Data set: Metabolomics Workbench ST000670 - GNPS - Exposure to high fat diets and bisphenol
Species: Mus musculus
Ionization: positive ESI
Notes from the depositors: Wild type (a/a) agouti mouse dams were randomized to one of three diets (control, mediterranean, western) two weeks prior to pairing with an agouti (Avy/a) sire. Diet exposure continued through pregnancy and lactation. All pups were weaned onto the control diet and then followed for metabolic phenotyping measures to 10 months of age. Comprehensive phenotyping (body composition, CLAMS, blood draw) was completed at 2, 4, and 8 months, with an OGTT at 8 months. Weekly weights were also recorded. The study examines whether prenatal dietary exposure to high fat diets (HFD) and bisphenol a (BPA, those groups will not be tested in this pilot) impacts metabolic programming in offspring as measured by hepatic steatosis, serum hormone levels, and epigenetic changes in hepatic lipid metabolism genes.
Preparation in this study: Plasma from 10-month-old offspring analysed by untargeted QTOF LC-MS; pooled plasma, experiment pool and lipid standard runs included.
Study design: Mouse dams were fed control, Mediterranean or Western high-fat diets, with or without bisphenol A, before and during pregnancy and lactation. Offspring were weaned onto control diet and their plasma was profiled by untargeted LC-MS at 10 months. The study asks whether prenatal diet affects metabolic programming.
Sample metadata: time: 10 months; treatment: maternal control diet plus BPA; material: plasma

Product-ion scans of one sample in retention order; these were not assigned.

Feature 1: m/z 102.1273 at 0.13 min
mz 60.0417 intens 100 | mz 60.0785 intens 23

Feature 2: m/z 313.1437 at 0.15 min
mz 57.0884 intens 4 | mz 59.0636 intens 5 | mz 91.0552 intens 56 | mz 121.0273 intens 4 | mz 121.0331 intens 4 | mz 147.1187 intens 4 | mz 149.0228 intens 100 | mz 152.9714 intens 6 | mz 205.0865 intens 37 | mz 209.0854 intens 14 | mz 217.0844 intens 5 | mz 244.9028 intens 4 | mz 296.1818 intens 6 | mz 313.1404 intens 14

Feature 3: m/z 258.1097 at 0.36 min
mz 93.9409 intens 16 | mz 134.0184 intens 13 | mz 135.0014 intens 16 | mz 140.0651 intens 12 | mz 144.0967 intens 8 | mz 162.1104 intens 6 | mz 176.0069 intens 34 | mz 176.0402 intens 40 | mz 176.0664 intens 60 | mz 184.0876 intens 9 | mz 204.0573 intens 12 | mz 204.0765 intens 7 | mz 204.1227 intens 100 | mz 258.1120 intens 11

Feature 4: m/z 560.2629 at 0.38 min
mz 136.9387 intens 5 | mz 276.9018 intens 10 | mz 292.8757 intens 19 | mz 294.8744 intens 5 | mz 300.9449 intens 6 | mz 395.2565 intens 6 | mz 456.8837 intens 9 | mz 484.2515 intens 7 | mz 502.2605 intens 7 | mz 520.2713 intens 7 | mz 538.2794 intens 33 | mz 554.8566 intens 9 | mz 555.2582 intens 21 | mz 560.2606 intens 100

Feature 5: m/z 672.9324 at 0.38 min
mz 136.9391 intens 6 | mz 268.8308 intens 5 | mz 270.8303 intens 7 | mz 276.9033 intens 4 | mz 292.8748 intens 11 | mz 294.8737 intens 12 | mz 492.7902 intens 5 | mz 508.7624 intens 7 | mz 508.9319 intens 5 | mz 538.2809 intens 12 | mz 554.8519 intens 6 | mz 555.2581 intens 8 | mz 560.2608 intens 100 | mz 672.9402 intens 5

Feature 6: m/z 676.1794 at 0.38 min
mz 136.9400 intens 38 | mz 218.9413 intens 34 | mz 234.9180 intens 20 | mz 292.8737 intens 32 | mz 294.8730 intens 34 | mz 300.9467 intens 25 | mz 316.9213 intens 36 | mz 480.9246 intens 34 | mz 538.2800 intens 18 | mz 560.2620 intens 100 | mz 578.2401 intens 20 | mz 578.8986 intens 31 | mz 594.2176 intens 26 | mz 672.7712 intens 27

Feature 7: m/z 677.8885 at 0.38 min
mz 136.9388 intens 70 | mz 218.9420 intens 62 | mz 234.9161 intens 48 | mz 292.8772 intens 52 | mz 300.9476 intens 70 | mz 316.9189 intens 100 | mz 398.9239 intens 39 | mz 480.9297 intens 48 | mz 496.9022 intens 47 | mz 560.2574 intens 76 | mz 578.2381 intens 50 | mz 578.9007 intens 45 | mz 579.9037 intens 47 | mz 594.2074 intens 50

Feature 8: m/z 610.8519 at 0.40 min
mz 136.9395 intens 44 | mz 218.9430 intens 20 | mz 234.9175 intens 38 | mz 284.9725 intens 14 | mz 292.8760 intens 16 | mz 316.9197 intens 44 | mz 332.8958 intens 44 | mz 414.8984 intens 31 | mz 512.8753 intens 44 | mz 518.2335 intens 12 | mz 530.9803 intens 15 | mz 536.2488 intens 18 | mz 554.2550 intens 100 | mz 610.8516 intens 27

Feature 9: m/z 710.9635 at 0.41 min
mz 136.9403 intens 32 | mz 218.9425 intens 38 | mz 234.9161 intens 35 | mz 284.9716 intens 54 | mz 300.9483 intens 69 | mz 316.9197 intens 72 | mz 448.9794 intens 30 | mz 464.9518 intens 45 | mz 480.9222 intens 28 | mz 496.9019 intens 42 | mz 546.9543 intens 78 | mz 594.8789 intens 40 | mz 692.8549 intens 27 | mz 710.9605 intens 100

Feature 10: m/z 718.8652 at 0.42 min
mz 218.9412 intens 53 | mz 284.9720 intens 97 | mz 292.8766 intens 75 | mz 300.9460 intens 68 | mz 316.9226 intens 33 | mz 448.9790 intens 34 | mz 464.9515 intens 71 | mz 480.9277 intens 35 | mz 530.9837 intens 33 | mz 538.8819 intens 61 | mz 546.9513 intens 70 | mz 562.9401 intens 38 | mz 710.9670 intens 100 | mz 718.8672 intens 88

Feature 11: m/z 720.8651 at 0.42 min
mz 218.9435 intens 56 | mz 292.8747 intens 69 | mz 294.8710 intens 45 | mz 300.9446 intens 59 | mz 316.9196 intens 72 | mz 464.9570 intens 69 | mz 538.8848 intens 70 | mz 540.8778 intens 49 | mz 546.9546 intens 58 | mz 554.8571 intens 46 | mz 562.9265 intens 52 | mz 710.9615 intens 84 | mz 718.8665 intens 100 | mz 720.8607 intens 50

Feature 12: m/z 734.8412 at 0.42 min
mz 292.8768 intens 99 | mz 294.8719 intens 34 | mz 316.9191 intens 45 | mz 456.8802 intens 52 | mz 480.9325 intens 35 | mz 496.9003 intens 38 | mz 538.8835 intens 59 | mz 546.9578 intens 40 | mz 554.8590 intens 70 | mz 562.9346 intens 36 | mz 570.8286 intens 44 | mz 710.9656 intens 34 | mz 720.8553 intens 34 | mz 734.8412 intens 100

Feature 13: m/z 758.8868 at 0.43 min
mz 136.9404 intens 26 | mz 218.9442 intens 48 | mz 300.9472 intens 72 | mz 316.9197 intens 87 | mz 382.9409 intens 33 | mz 464.9549 intens 42 | mz 480.9293 intens 100 | mz 496.9032 intens 33 | mz 562.9288 intens 93 | mz 578.9024 intens 99 | mz 594.8771 intens 26 | mz 660.9089 intens 45 | mz 742.9103 intens 81 | mz 758.8853 intens 74

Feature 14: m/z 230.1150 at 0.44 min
mz 195.1451 intens 22 | mz 213.1513 intens 4 | mz 230.1138 intens 100

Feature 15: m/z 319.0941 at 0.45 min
mz 136.9392 intens 13 | mz 138.9382 intens 13 | mz 160.8992 intens 3 | mz 218.9429 intens 16 | mz 220.9412 intens 3 | mz 234.9151 intens 4 | mz 274.9081 intens 3 | mz 295.0144 intens 5 | mz 316.9200 intens 5 | mz 316.9353 intens 3 | mz 317.0658 intens 4 | mz 317.1371 intens 8 | mz 317.1901 intens 3 | mz 319.0937 intens 100

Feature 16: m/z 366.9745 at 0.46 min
mz 120.9648 intens 11 | mz 186.9961 intens 49 | mz 202.9702 intens 72 | mz 268.9986 intens 40 | mz 282.0237 intens 13 | mz 284.9718 intens 100 | mz 319.0947 intens 77 | mz 337.1082 intens 81 | mz 337.1726 intens 12 | mz 351.0927 intens 61 | mz 351.1276 intens 9 | mz 351.1551 intens 18 | mz 351.1950 intens 28 | mz 366.9703 intens 42

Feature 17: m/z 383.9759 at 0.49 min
mz 136.9416 intens 7 | mz 277.0846 intens 35 | mz 277.1976 intens 7 | mz 277.2352 intens 9 | mz 285.9732 intens 14 | mz 319.2389 intens 8 | mz 346.0192 intens 10 | mz 355.2628 intens 66 | mz 367.2668 intens 45 | mz 373.1690 intens 15 | mz 373.1866 intens 26 | mz 373.2260 intens 66 | mz 373.2716 intens 62 | mz 383.9750 intens 100

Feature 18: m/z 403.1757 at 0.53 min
mz 119.0488 intens 10 | mz 135.0832 intens 15 | mz 191.1071 intens 55 | mz 191.1237 intens 10 | mz 209.1160 intens 65 | mz 209.1335 intens 11 | mz 261.1114 intens 44 | mz 355.2654 intens 100 | mz 376.1461 intens 33 | mz 376.2107 intens 65 | mz 376.2447 intens 15 | mz 376.2635 intens 15 | mz 387.1777 intens 7 | mz 403.1788 intens 61

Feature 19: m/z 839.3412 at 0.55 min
mz 425.1363 intens 25 | mz 453.1680 intens 100 | mz 521.3088 intens 2 | mz 839.3401 intens 12

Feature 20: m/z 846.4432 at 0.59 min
mz 119.0866 intens 11 | mz 135.0813 intens 4 | mz 281.1395 intens 8 | mz 415.2115 intens 100 | mz 432.2380 intens 40 | mz 846.4411 intens 24

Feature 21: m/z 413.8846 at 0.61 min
mz 119.0842 intens 8 | mz 133.0625 intens 5 | mz 143.0677 intens 2 | mz 185.1133 intens 4 | mz 209.0887 intens 2 | mz 263.1277 intens 2 | mz 277.2195 intens 7 | mz 292.9785 intens 5 | mz 295.1131 intens 10 | mz 295.1822 intens 2 | mz 397.0907 intens 6 | mz 397.1985 intens 100

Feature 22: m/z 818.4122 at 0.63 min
mz 119.0857 intens 8 | mz 135.0807 intens 3 | mz 281.1364 intens 4 | mz 387.1823 intens 12 | mz 404.2066 intens 7 | mz 415.2112 intens 51 | mz 432.2379 intens 27 | mz 437.1964 intens 5 | mz 453.1664 intens 100 | mz 516.3324 intens 3 | mz 535.1698 intens 10 | mz 535.3476 intens 2 | mz 818.4153 intens 13

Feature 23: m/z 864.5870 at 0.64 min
mz 281.1388 intens 5 | mz 295.1195 intens 4 | mz 387.1827 intens 15 | mz 404.2023 intens 7 | mz 415.2115 intens 100 | mz 416.2148 intens 8 | mz 417.2151 intens 3 | mz 432.2383 intens 47 | mz 437.1888 intens 4 | mz 450.2309 intens 3 | mz 453.1668 intens 48 | mz 454.1720 intens 4 | mz 535.1581 intens 4 | mz 818.4098 intens 26

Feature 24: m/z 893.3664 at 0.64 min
mz 415.2134 intens 16 | mz 416.2130 intens 5 | mz 417.2180 intens 2 | mz 432.2386 intens 10 | mz 433.2402 intens 3 | mz 437.1966 intens 4 | mz 438.1928 intens 2 | mz 453.1670 intens 100 | mz 454.1742 intens 9 | mz 478.1661 intens 7 | mz 479.1642 intens 93 | mz 818.4182 intens 5 | mz 865.3476 intens 3 | mz 893.3663 intens 27

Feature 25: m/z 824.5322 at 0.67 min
mz 119.0841 intens 11 | mz 135.0798 intens 3 | mz 281.1383 intens 4 | mz 415.2106 intens 100 | mz 432.2371 intens 47 | mz 437.1927 intens 38 | mz 438.1954 intens 45 | mz 453.1649 intens 31 | mz 454.1723 intens 3 | mz 471.1695 intens 5 | mz 513.1790 intens 29 | mz 513.2976 intens 4 | mz 824.5278 intens 12

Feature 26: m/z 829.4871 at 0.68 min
mz 281.1361 intens 2 | mz 410.1794 intens 2 | mz 413.8923 intens 2 | mz 414.2120 intens 5 | mz 415.2115 intens 57 | mz 432.2371 intens 22 | mz 437.1917 intens 100 | mz 438.1963 intens 26 | mz 453.1661 intens 6 | mz 513.1819 intens 3 | mz 824.3812 intens 10 | mz 824.5365 intens 8 | mz 829.4843 intens 22

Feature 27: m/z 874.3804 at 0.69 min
mz 119.0848 intens 4 | mz 414.2115 intens 2 | mz 415.2109 intens 29 | mz 432.2359 intens 6 | mz 437.1910 intens 22 | mz 443.2052 intens 9 | mz 460.2681 intens 100 | mz 829.4859 intens 9

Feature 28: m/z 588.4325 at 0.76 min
mz 133.0852 intens 8 | mz 177.1126 intens 6 | mz 184.0747 intens 4 | mz 281.1449 intens 6 | mz 415.2119 intens 12 | mz 438.1950 intens 5 | mz 443.1970 intens 7 | mz 473.2617 intens 80 | mz 488.2493 intens 7 | mz 488.2705 intens 8 | mz 488.2968 intens 28 | mz 570.3542 intens 11 | mz 571.4004 intens 19 | mz 588.4304 intens 100

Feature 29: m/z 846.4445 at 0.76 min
mz 119.0857 intens 9 | mz 135.0800 intens 2 | mz 281.1382 intens 6 | mz 415.2112 intens 100 | mz 432.2381 intens 30 | mz 846.4417 intens 13

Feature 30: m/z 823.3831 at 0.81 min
mz 409.1751 intens 17 | mz 429.2284 intens 8 | mz 437.1941 intens 100 | mz 453.1679 intens 5 | mz 454.1722 intens 4 | mz 455.1683 intens 8 | mz 823.3801 intens 39

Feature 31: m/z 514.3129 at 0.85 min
mz 100.1121 intens 6 | mz 119.0846 intens 3 | mz 371.2278 intens 3 | mz 415.2104 intens 6 | mz 453.1667 intens 100 | mz 454.1634 intens 3 | mz 497.3697 intens 4 | mz 514.3156 intens 32

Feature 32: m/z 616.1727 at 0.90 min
mz 260.9924 intens 2 | mz 337.0243 intens 6 | mz 393.0861 intens 17 | mz 415.2499 intens 1 | mz 449.1487 intens 46 | mz 453.1426 intens 1 | mz 459.2755 intens 2 | mz 466.1735 intens 1 | mz 498.1491 intens 2 | mz 509.2054 intens 2 | mz 522.2394 intens 6 | mz 557.1625 intens 15 | mz 599.4426 intens 1 | mz 616.1758 intens 100

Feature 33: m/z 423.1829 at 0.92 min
mz 119.0867 intens 4 | mz 135.0816 intens 10 | mz 217.1224 intens 3 | mz 247.1341 intens 5 | mz 263.1290 intens 28 | mz 313.1191 intens 4 | mz 346.0263 intens 3 | mz 349.0922 intens 3 | mz 350.1007 intens 13 | mz 369.1932 intens 4 | mz 397.2011 intens 100 | mz 406.1624 intens 17 | mz 414.2294 intens 54 | mz 414.3226 intens 4

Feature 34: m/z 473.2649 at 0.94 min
mz 59.0630 intens 45 | mz 119.0866 intens 3 | mz 133.0667 intens 1 | mz 135.0809 intens 5 | mz 281.1406 intens 6 | mz 415.2120 intens 46 | mz 425.2310 intens 3 | mz 443.2024 intens 1 | mz 455.1796 intens 1 | mz 460.2697 intens 58 | mz 473.2650 intens 100

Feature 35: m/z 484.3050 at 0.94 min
mz 88.0780 intens 3 | mz 88.1133 intens 45 | mz 283.1724 intens 2 | mz 415.2112 intens 12 | mz 431.3440 intens 2 | mz 449.3587 intens 3 | mz 460.2693 intens 17 | mz 467.3242 intens 3 | mz 467.3651 intens 2 | mz 473.1412 intens 5 | mz 473.2255 intens 3 | mz 473.2650 intens 100 | mz 473.3491 intens 4 | mz 484.3059 intens 96

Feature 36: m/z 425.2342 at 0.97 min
mz 119.0859 intens 33 | mz 133.0652 intens 12 | mz 175.0139 intens 9 | mz 187.1106 intens 10 | mz 195.1239 intens 15 | mz 295.0325 intens 8 | mz 296.0330 intens 8 | mz 343.2216 intens 12 | mz 351.0952 intens 22 | mz 352.0996 intens 74 | mz 407.3217 intens 11 | mz 408.1612 intens 100 | mz 408.3394 intens 27 | mz 425.2360 intens 84

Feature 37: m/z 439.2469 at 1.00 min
mz 119.0857 intens 33 | mz 133.0657 intens 9 | mz 261.1103 intens 10 | mz 277.0986 intens 3 | mz 321.2430 intens 36 | mz 351.0991 intens 3 | mz 405.8770 intens 7 | mz 407.1371 intens 32 | mz 407.1833 intens 100 | mz 407.2530 intens 2 | mz 439.2412 intens 14

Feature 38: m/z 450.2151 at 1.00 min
mz 119.0850 intens 71 | mz 261.1106 intens 25 | mz 321.2366 intens 45 | mz 349.0913 intens 16 | mz 397.3242 intens 16 | mz 407.1251 intens 9 | mz 407.1798 intens 97 | mz 433.1425 intens 9 | mz 433.1770 intens 100 | mz 439.1461 intens 20 | mz 439.1705 intens 7 | mz 439.1980 intens 71 | mz 439.2470 intens 21 | mz 450.2138 intens 62

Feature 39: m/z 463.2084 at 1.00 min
mz 59.0624 intens 17 | mz 224.1771 intens 17 | mz 261.1067 intens 15 | mz 321.2420 intens 32 | mz 349.0918 intens 28 | mz 405.1576 intens 31 | mz 407.1766 intens 66 | mz 433.1784 intens 100 | mz 439.1986 intens 52 | mz 450.2001 intens 38 | mz 450.2157 intens 90 | mz 450.2903 intens 48 | mz 450.3249 intens 18 | mz 463.2083 intens 48

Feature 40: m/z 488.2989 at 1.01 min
mz 119.0860 intens 36 | mz 133.0654 intens 13 | mz 135.0796 intens 18 | mz 157.0996 intens 6 | mz 177.1264 intens 11 | mz 249.1117 intens 11 | mz 309.1718 intens 19 | mz 411.1846 intens 6 | mz 425.2312 intens 18 | mz 443.2456 intens 6 | mz 469.2667 intens 7 | mz 486.2497 intens 10 | mz 486.2983 intens 56 | mz 488.3001 intens 100

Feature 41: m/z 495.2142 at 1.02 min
mz 125.0010 intens 1 | mz 184.0731 intens 33 | mz 185.0770 intens 8 | mz 309.1735 intens 1 | mz 383.1848 intens 2 | mz 425.2332 intens 4 | mz 435.1558 intens 7 | mz 450.2171 intens 1 | mz 477.3204 intens 1 | mz 486.2621 intens 2 | mz 486.2944 intens 2 | mz 488.3007 intens 18 | mz 488.3672 intens 2 | mz 495.2145 intens 100

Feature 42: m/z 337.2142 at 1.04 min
mz 84.0962 intens 2 | mz 133.0655 intens 49 | mz 162.1419 intens 9 | mz 169.1118 intens 7 | mz 187.1093 intens 3 | mz 236.1423 intens 9 | mz 295.1587 intens 53 | mz 337.2157 intens 100

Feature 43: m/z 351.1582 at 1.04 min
mz 119.0824 intens 15 | mz 133.0639 intens 8 | mz 159.1157 intens 11 | mz 193.0640 intens 32 | mz 221.0977 intens 12 | mz 231.0804 intens 28 | mz 259.0796 intens 18 | mz 277.0855 intens 71 | mz 295.1559 intens 28 | mz 319.2279 intens 19 | mz 334.2806 intens 15 | mz 337.2174 intens 100 | mz 337.2740 intens 25 | mz 351.1600 intens 36

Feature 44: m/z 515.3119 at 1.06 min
mz 59.0619 intens 20 | mz 100.1120 intens 2 | mz 119.0884 intens 2 | mz 120.0863 intens 2 | mz 261.1129 intens 1 | mz 285.2440 intens 4 | mz 387.1976 intens 3 | mz 431.2166 intens 29 | mz 457.2952 intens 2 | mz 457.3456 intens 2 | mz 490.2889 intens 67 | mz 490.3586 intens 4 | mz 497.2933 intens 7 | mz 515.3120 intens 100

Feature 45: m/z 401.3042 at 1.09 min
mz 133.0646 intens 15 | mz 134.0685 intens 9 | mz 159.1165 intens 6 | mz 187.1107 intens 6 | mz 188.1123 intens 4 | mz 233.1147 intens 9 | mz 234.1171 intens 9 | mz 313.2358 intens 4 | mz 337.1820 intens 9 | mz 365.2778 intens 8 | mz 372.2163 intens 6 | mz 372.3111 intens 100 | mz 383.2984 intens 8 | mz 401.3003 intens 64

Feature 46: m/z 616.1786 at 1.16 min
mz 184.0736 intens 37 | mz 550.3298 intens 8 | mz 557.1638 intens 6 | mz 568.3406 intens 100 | mz 616.1746 intens 42

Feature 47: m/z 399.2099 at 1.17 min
mz 85.0292 intens 5 | mz 119.0862 intens 5 | mz 133.0642 intens 12 | mz 135.0802 intens 25 | mz 145.0993 intens 4 | mz 161.0981 intens 4 | mz 199.1124 intens 6 | mz 207.1002 intens 29 | mz 263.1285 intens 26 | mz 265.1283 intens 5 | mz 274.2764 intens 4 | mz 301.1432 intens 4 | mz 397.2001 intens 100 | mz 399.2076 intens 16

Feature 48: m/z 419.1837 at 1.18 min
mz 135.0801 intens 7 | mz 136.0854 intens 7 | mz 137.0999 intens 5 | mz 207.0993 intens 16 | mz 263.1291 intens 9 | mz 265.1401 intens 10 | mz 395.9351 intens 5 | mz 397.1983 intens 86 | mz 397.2276 intens 6 | mz 399.2016 intens 13 | mz 399.2181 intens 15 | mz 399.2370 intens 6 | mz 399.3287 intens 100 | mz 419.1820 intens 91

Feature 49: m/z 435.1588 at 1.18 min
mz 120.0843 intens 6 | mz 134.0695 intens 5 | mz 171.9718 intens 4 | mz 207.0987 intens 4 | mz 207.1055 intens 3 | mz 263.1312 intens 7 | mz 397.1966 intens 80 | mz 399.2034 intens 31 | mz 399.2377 intens 11 | mz 399.3278 intens 59 | mz 419.1809 intens 98 | mz 419.2723 intens 4 | mz 435.1569 intens 100

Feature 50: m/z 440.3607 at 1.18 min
mz 89.0588 intens 10 | mz 133.0860 intens 11 | mz 177.1083 intens 12 | mz 239.1539 intens 16 | mz 283.1748 intens 16 | mz 397.1984 intens 57 | mz 399.2071 intens 21 | mz 399.3302 intens 55 | mz 419.1804 intens 25 | mz 419.2058 intens 20 | mz 419.3157 intens 9 | mz 423.3271 intens 57 | mz 435.1616 intens 100 | mz 435.2616 intens 10

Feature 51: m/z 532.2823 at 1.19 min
mz 104.1059 intens 4 | mz 184.0719 intens 20 | mz 327.1988 intens 3 | mz 397.2012 intens 2 | mz 423.3310 intens 6 | mz 435.1616 intens 7 | mz 440.3579 intens 5 | mz 473.2058 intens 15 | mz 494.3232 intens 7 | mz 512.3333 intens 84 | mz 512.4200 intens 3 | mz 515.3490 intens 3 | mz 520.3430 intens 3 | mz 532.2788 intens 100

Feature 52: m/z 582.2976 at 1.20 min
mz 146.9798 intens 2 | mz 162.9542 intens 2 | mz 361.2714 intens 2 | mz 383.2553 intens 5 | mz 507.2480 intens 37 | mz 523.2215 intens 18 | mz 544.3431 intens 2 | mz 558.2924 intens 6 | mz 566.3221 intens 76 | mz 582.2950 intens 100

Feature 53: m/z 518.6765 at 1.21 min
mz 104.1071 intens 17 | mz 119.0855 intens 4 | mz 124.9988 intens 8 | mz 184.0730 intens 100 | mz 185.0724 intens 3 | mz 258.1097 intens 3 | mz 348.0460 intens 3 | mz 413.2930 intens 4 | mz 421.3526 intens 8 | mz 448.3419 intens 54 | mz 492.3255 intens 4 | mz 494.3197 intens 9 | mz 500.3123 intens 21 | mz 516.3138 intens 10

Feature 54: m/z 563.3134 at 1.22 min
mz 146.9823 intens 5 | mz 184.0723 intens 2 | mz 337.2756 intens 12 | mz 359.2552 intens 3 | mz 385.2756 intens 4 | mz 483.2480 intens 37 | mz 526.2968 intens 7 | mz 542.3204 intens 100

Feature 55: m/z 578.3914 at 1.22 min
mz 184.0731 intens 43 | mz 337.2721 intens 6 | mz 359.2571 intens 3 | mz 385.2724 intens 2 | mz 395.1018 intens 3 | mz 483.2468 intens 21 | mz 502.3345 intens 2 | mz 518.3275 intens 2 | mz 518.6786 intens 2 | mz 520.3395 intens 100 | mz 526.2915 intens 3 | mz 542.3217 intens 47 | mz 563.3608 intens 3 | mz 578.3945 intens 12

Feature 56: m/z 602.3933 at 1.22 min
mz 184.0731 intens 36 | mz 483.2517 intens 2 | mz 520.3386 intens 29 | mz 526.3271 intens 6 | mz 542.3213 intens 7 | mz 544.3397 intens 100 | mz 578.3962 intens 3 | mz 602.3899 intens 9

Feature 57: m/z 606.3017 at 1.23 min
mz 104.1090 intens 3 | mz 184.0734 intens 21 | mz 520.3386 intens 13 | mz 526.3318 intens 5 | mz 542.3227 intens 4 | mz 544.3373 intens 100 | mz 547.2208 intens 15 | mz 563.3190 intens 3 | mz 602.3330 intens 4 | mz 602.3900 intens 7 | mz 606.2938 intens 59

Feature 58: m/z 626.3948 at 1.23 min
mz 104.1082 intens 5 | mz 184.0729 intens 22 | mz 284.0733 intens 3 | mz 520.3403 intens 9 | mz 526.3394 intens 5 | mz 542.3198 intens 6 | mz 544.3398 intens 77 | mz 547.2208 intens 24 | mz 550.3312 intens 4 | mz 566.2303 intens 2 | mz 566.3164 intens 5 | mz 568.3394 intens 97 | mz 602.3946 intens 11 | mz 606.2950 intens 100

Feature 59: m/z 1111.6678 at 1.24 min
mz 184.0734 intens 1 | mz 507.2475 intens 2 | mz 544.3383 intens 6 | mz 566.3188 intens 7 | mz 567.3245 intens 1 | mz 568.3392 intens 6 | mz 590.3181 intens 1 | mz 1063.6636 intens 11 | mz 1108.0852 intens 1 | mz 1109.6521 intens 36 | mz 1111.6691 intens 100

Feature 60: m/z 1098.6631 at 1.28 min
mz 184.0732 intens 24 | mz 476.3140 intens 11 | mz 494.3247 intens 100 | mz 542.3228 intens 13 | mz 544.3413 intens 26 | mz 566.3229 intens 31 | mz 567.3276 intens 17 | mz 1040.6825 intens 22 | mz 1063.6748 intens 20 | mz 1085.6559 intens 33 | mz 1086.6617 intens 30 | mz 1087.6709 intens 72 | mz 1088.6738 intens 26 | mz 1098.6616 intens 68

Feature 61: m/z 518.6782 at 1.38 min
mz 146.9810 intens 7 | mz 184.0722 intens 41 | mz 313.2760 intens 6 | mz 325.2775 intens 3 | mz 337.1994 intens 2 | mz 459.2509 intens 17 | mz 473.2000 intens 5 | mz 490.3279 intens 6 | mz 502.3230 intens 4 | mz 508.3385 intens 100

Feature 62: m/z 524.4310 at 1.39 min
mz 184.0729 intens 25 | mz 185.0767 intens 9 | mz 186.0785 intens 7 | mz 481.2337 intens 7 | mz 504.3323 intens 13 | mz 522.3458 intens 100

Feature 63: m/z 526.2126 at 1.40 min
mz 184.0738 intens 8 | mz 311.2374 intens 9 | mz 354.2806 intens 8 | mz 385.2743 intens 100 | mz 463.2193 intens 6 | mz 467.2747 intens 34 | mz 481.2327 intens 22 | mz 504.3370 intens 9 | mz 506.3420 intens 6 | mz 508.2816 intens 63 | mz 522.3467 intens 46 | mz 524.2762 intens 33 | mz 524.3503 intens 57 | mz 524.6100 intens 8

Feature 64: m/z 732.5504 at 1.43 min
mz 89.0599 intens 1 | mz 124.9997 intens 1 | mz 133.0856 intens 3 | mz 177.1116 intens 2 | mz 184.0734 intens 11 | mz 221.1380 intens 1 | mz 478.3293 intens 1 | mz 496.3390 intens 6 | mz 503.3073 intens 1 | mz 547.3326 intens 14 | mz 715.5200 intens 1 | mz 732.5471 intens 100

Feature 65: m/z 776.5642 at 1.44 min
mz 89.0602 intens 1 | mz 133.0856 intens 3 | mz 177.1121 intens 2 | mz 221.1384 intens 1 | mz 547.3315 intens 4 | mz 591.3593 intens 11 | mz 732.5455 intens 23 | mz 759.5483 intens 1 | mz 774.0828 intens 1 | mz 776.5735 intens 100

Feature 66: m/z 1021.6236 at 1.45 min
mz 184.0728 intens 3 | mz 496.3404 intens 3 | mz 502.3337 intens 4 | mz 520.3406 intens 100 | mz 544.3398 intens 25 | mz 591.3594 intens 8 | mz 776.5721 intens 57 | mz 1021.6263 intens 74

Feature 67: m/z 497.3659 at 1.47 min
mz 124.9997 intens 4 | mz 184.0739 intens 100 | mz 185.0765 intens 26 | mz 478.2943 intens 3 | mz 479.3326 intens 6

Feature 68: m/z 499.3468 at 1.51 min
mz 105.1096 intens 1 | mz 124.9999 intens 3 | mz 127.0047 intens 1 | mz 184.0731 intens 31 | mz 185.0761 intens 17 | mz 186.0776 intens 24 | mz 187.0804 intens 5 | mz 313.2749 intens 1 | mz 327.2897 intens 1 | mz 443.2695 intens 1 | mz 481.3387 intens 4 | mz 496.3416 intens 2 | mz 497.7457 intens 1 | mz 499.3488 intens 100

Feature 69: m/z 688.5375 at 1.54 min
mz 89.0599 intens 7 | mz 133.0853 intens 27 | mz 177.1117 intens 14 | mz 184.0735 intens 24 | mz 221.1380 intens 6 | mz 415.2538 intens 3 | mz 459.2810 intens 5 | mz 503.3065 intens 100 | mz 552.3455 intens 7 | mz 570.3561 intens 74 | mz 671.4938 intens 12 | mz 686.3203 intens 4

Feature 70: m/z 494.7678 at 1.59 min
mz 124.9962 intens 14 | mz 184.0717 intens 100

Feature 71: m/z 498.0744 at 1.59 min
mz 86.0972 intens 3 | mz 104.1075 intens 15 | mz 105.1105 intens 5 | mz 124.9999 intens 8 | mz 184.0735 intens 100 | mz 185.0762 intens 24 | mz 186.0775 intens 15 | mz 313.2731 intens 6 | mz 315.2805 intens 2 | mz 478.3281 intens 6 | mz 479.3327 intens 6 | mz 480.3352 intens 24 | mz 496.3404 intens 5

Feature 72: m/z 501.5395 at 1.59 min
mz 125.0008 intens 4 | mz 184.0731 intens 46 | mz 185.0760 intens 19 | mz 186.0774 intens 12 | mz 314.2795 intens 2 | mz 315.2816 intens 3 | mz 480.3366 intens 16 | mz 497.3434 intens 10 | mz 498.3454 intens 100

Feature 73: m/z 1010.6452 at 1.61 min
mz 459.2419 intens 2 | mz 478.3311 intens 3 | mz 496.3383 intens 26 | mz 497.3413 intens 2 | mz 510.3553 intens 4 | mz 518.3207 intens 6 | mz 534.2970 intens 2 | mz 926.5193 intens 3 | mz 991.6703 intens 100 | mz 992.6714 intens 14 | mz 1002.6547 intens 12 | mz 1003.1573 intens 12 | mz 1010.6465 intens 35

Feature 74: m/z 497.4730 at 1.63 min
mz 86.0980 intens 5 | mz 104.1081 intens 22 | mz 105.1111 intens 9 | mz 125.0000 intens 9 | mz 184.0734 intens 100 | mz 185.0763 intens 43 | mz 258.1103 intens 3 | mz 313.2737 intens 2 | mz 314.2775 intens 9 | mz 420.2600 intens 3 | mz 479.3335 intens 65 | mz 495.7573 intens 6

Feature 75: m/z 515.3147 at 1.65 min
mz 104.1076 intens 26 | mz 240.0999 intens 5 | mz 313.2739 intens 9 | mz 327.2024 intens 27 | mz 419.2555 intens 4 | mz 449.1972 intens 8 | mz 475.2095 intens 5 | mz 478.2607 intens 7 | mz 478.3300 intens 35 | mz 479.3325 intens 5 | mz 485.7775 intens 5 | mz 495.3880 intens 8 | mz 512.4170 intens 67 | mz 515.3141 intens 100

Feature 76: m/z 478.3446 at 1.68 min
mz 125.0008 intens 3 | mz 163.0143 intens 5 | mz 282.2795 intens 9 | mz 313.2741 intens 100 | mz 337.2758 intens 4 | mz 393.2416 intens 8 | mz 419.2568 intens 11 | mz 425.3395 intens 3 | mz 433.1576 intens 3 | mz 436.1709 intens 6 | mz 436.2804 intens 28 | mz 452.8549 intens 3 | mz 454.2915 intens 100 | mz 461.1855 intens 12

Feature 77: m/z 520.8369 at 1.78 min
mz 104.1078 intens 7 | mz 177.1122 intens 3 | mz 184.0725 intens 44 | mz 185.0758 intens 4 | mz 283.1749 intens 60 | mz 429.3192 intens 4 | mz 451.3620 intens 27 | mz 461.2554 intens 5 | mz 468.3888 intens 100 | mz 496.3386 intens 6 | mz 502.3339 intens 7 | mz 504.3405 intens 4 | mz 518.3204 intens 7 | mz 519.3212 intens 4

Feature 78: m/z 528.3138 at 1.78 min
mz 104.1071 intens 14 | mz 184.0743 intens 12 | mz 387.2886 intens 42 | mz 425.2654 intens 5 | mz 468.3922 intens 7 | mz 469.2878 intens 55 | mz 475.2119 intens 5 | mz 478.3278 intens 10 | mz 504.3422 intens 9 | mz 510.2967 intens 24 | mz 520.3394 intens 31 | mz 521.3417 intens 38 | mz 522.3542 intens 14 | mz 528.3078 intens 100

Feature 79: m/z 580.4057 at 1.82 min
mz 184.0732 intens 13 | mz 501.2373 intens 4 | mz 504.3442 intens 5 | mz 522.3562 intens 100 | mz 560.3112 intens 21 | mz 580.4083 intens 10

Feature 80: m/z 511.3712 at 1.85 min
mz 125.0004 intens 3 | mz 184.0737 intens 100 | mz 185.0760 intens 15 | mz 492.3457 intens 5 | mz 493.3475 intens 4

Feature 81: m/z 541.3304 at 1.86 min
mz 104.1078 intens 4 | mz 184.0727 intens 19 | mz 185.0759 intens 6 | mz 186.0772 intens 4 | mz 475.2111 intens 3 | mz 504.2778 intens 2 | mz 504.3445 intens 6 | mz 506.3498 intens 11 | mz 523.3620 intens 2 | mz 524.3614 intens 100

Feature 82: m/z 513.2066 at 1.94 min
mz 165.0303 intens 4 | mz 183.0411 intens 5 | mz 184.0719 intens 6 | mz 185.0757 intens 4 | mz 186.0787 intens 4 | mz 229.0025 intens 14 | mz 379.1047 intens 4 | mz 393.1808 intens 2 | mz 435.1682 intens 47 | mz 457.1506 intens 100 | mz 482.3581 intens 9 | mz 491.2356 intens 5 | mz 495.3557 intens 5 | mz 513.2126 intens 39

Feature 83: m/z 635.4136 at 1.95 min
mz 133.0863 intens 3 | mz 177.1123 intens 3 | mz 184.0716 intens 1 | mz 283.1728 intens 2 | mz 371.2279 intens 23 | mz 511.2777 intens 7 | mz 553.4307 intens 3 | mz 570.3538 intens 8 | mz 570.4569 intens 59 | mz 635.4125 intens 100

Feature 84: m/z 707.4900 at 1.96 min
mz 371.2249 intens 2 | mz 570.4581 intens 12 | mz 635.4120 intens 100 | mz 635.4846 intens 2 | mz 707.4870 intens 31

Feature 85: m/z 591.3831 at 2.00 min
mz 146.9814 intens 1 | mz 327.2900 intens 3 | mz 473.2651 intens 30 | mz 532.3386 intens 28 | mz 533.3459 intens 1 | mz 591.3895 intens 100

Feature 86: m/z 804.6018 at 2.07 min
mz 133.0858 intens 3 | mz 177.1123 intens 2 | mz 184.0727 intens 3 | mz 185.0759 intens 2 | mz 186.0773 intens 1 | mz 494.3514 intens 3 | mz 512.3609 intens 35 | mz 591.3605 intens 11 | mz 787.5842 intens 1 | mz 804.6052 intens 100

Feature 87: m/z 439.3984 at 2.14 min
mz 89.0605 intens 17 | mz 90.0633 intens 4 | mz 133.0860 intens 31 | mz 134.0891 intens 15 | mz 177.1117 intens 7 | mz 223.0549 intens 4 | mz 239.1490 intens 100 | mz 240.1519 intens 76 | mz 244.9963 intens 5 | mz 321.0279 intens 10 | mz 335.1778 intens 5 | mz 377.0925 intens 20 | mz 422.3557 intens 59 | mz 433.1543 intens 61

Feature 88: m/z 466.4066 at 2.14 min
mz 133.0863 intens 5 | mz 177.1134 intens 5 | mz 195.1224 intens 4 | mz 239.1487 intens 92 | mz 240.1542 intens 58 | mz 335.1793 intens 4 | mz 377.0948 intens 8 | mz 421.3579 intens 4 | mz 422.3559 intens 66 | mz 433.1527 intens 28 | mz 439.3834 intens 100 | mz 439.4151 intens 3 | mz 449.3637 intens 4 | mz 466.4102 intens 86

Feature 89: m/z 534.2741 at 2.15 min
mz 184.0744 intens 2 | mz 244.9976 intens 4 | mz 321.0286 intens 11 | mz 323.0324 intens 3 | mz 377.0925 intens 23 | mz 378.0948 intens 5 | mz 379.0994 intens 7 | mz 433.1548 intens 100 | mz 435.1630 intens 4 | mz 489.2166 intens 10 | mz 491.2256 intens 8 | mz 508.2510 intens 2 | mz 508.3767 intens 55 | mz 534.2752 intens 59

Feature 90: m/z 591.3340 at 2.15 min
mz 59.0626 intens 7 | mz 119.0858 intens 4 | mz 244.9971 intens 7 | mz 321.0292 intens 10 | mz 377.0930 intens 22 | mz 378.0993 intens 3 | mz 433.1548 intens 100 | mz 489.2227 intens 8 | mz 491.2228 intens 4 | mz 508.3733 intens 19 | mz 532.2755 intens 6 | mz 534.2728 intens 40 | mz 534.3543 intens 3 | mz 591.3403 intens 59

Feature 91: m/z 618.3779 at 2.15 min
mz 88.0759 intens 1 | mz 88.1131 intens 32 | mz 119.0869 intens 2 | mz 377.0926 intens 2 | mz 397.1956 intens 1 | mz 433.1559 intens 9 | mz 489.2220 intens 1 | mz 508.3740 intens 2 | mz 531.2766 intens 4 | mz 532.2752 intens 2 | mz 534.2753 intens 6 | mz 591.3381 intens 13 | mz 591.3844 intens 1 | mz 618.3796 intens 100
